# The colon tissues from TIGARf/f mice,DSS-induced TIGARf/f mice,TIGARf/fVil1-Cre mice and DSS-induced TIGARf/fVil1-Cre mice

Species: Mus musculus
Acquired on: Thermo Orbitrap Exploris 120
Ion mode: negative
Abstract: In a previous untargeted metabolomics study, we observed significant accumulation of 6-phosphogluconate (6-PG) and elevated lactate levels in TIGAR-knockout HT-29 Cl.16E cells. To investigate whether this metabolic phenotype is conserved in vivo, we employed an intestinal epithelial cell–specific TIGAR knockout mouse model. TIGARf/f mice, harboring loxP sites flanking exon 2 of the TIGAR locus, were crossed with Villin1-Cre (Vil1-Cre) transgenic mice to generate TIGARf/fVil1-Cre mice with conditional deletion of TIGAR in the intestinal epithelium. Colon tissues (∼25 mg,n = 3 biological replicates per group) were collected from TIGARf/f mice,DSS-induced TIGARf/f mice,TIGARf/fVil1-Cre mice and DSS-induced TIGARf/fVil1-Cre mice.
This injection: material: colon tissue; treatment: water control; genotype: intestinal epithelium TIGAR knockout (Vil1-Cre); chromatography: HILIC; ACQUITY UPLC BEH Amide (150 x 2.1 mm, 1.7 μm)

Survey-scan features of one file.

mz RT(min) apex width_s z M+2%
201.848 4.15 4.9e5 35 - -
570.341 4.16 3.7e5 2 1 -
71.014 4.17 2.7e5 3 - -
87.009 4.19 2.8e5 6 - -
167.046 4.21 6.7e5 3 1 -
407.280 4.21 5.6e5 3 1 4
89.024 4.21 2.5e5 6 - -
467.301 4.22 2.4e5 2 1 -
87.009 4.23 7.6e5 3 - -
120.032 4.23 3.5e5 4 - -
114.031 4.23 1.5e5 2 - -
157.037 4.23 9.0e5 2 1 -
119.947 4.23 4.9e5 10 - -
97.004 4.23 1.3e5 2 - -
213.017 4.24 2.2e5 4 - -
117.019 4.24 1.4e5 7 - -
121.944 4.24 1.6e5 30 - -
87.009 4.25 7.3e5 19 1 -
99.009 4.25 1.8e5 4 - -
171.831 4.25 1.5e5 16 - -
116.929 4.26 2.7e5 7 - -
89.024 4.29 6.2e5 2 1 -
186.114 4.29 1.5e5 2 - -
89.024 4.30 7.9e5 2 1 -
245.987 4.30 4.1e5 3 - -
374.992 4.31 3.2e5 36 1 -
407.280 4.32 1.8e5 2 1 -
549.104 4.36 8.5e5 2 1 7
274.048 4.36 4.2e5 2 2 -
120.032 4.36 3.6e5 6 - -
115.040 4.37 1.8e5 3 - -
119.947 4.37 4.4e5 5 - -
178.018 4.37 1.4e5 2 - -
120.032 4.38 3.4e5 2 1 -
122.976 4.38 5.7e5 3 - -
199.038 4.38 2.8e5 2 - -
223.082 4.39 4.9e5 3 1 -
163.061 4.39 4.4e5 3 1 -
299.006 4.40 5.1e5 36 - -
122.976 4.41 4.7e5 8 - -
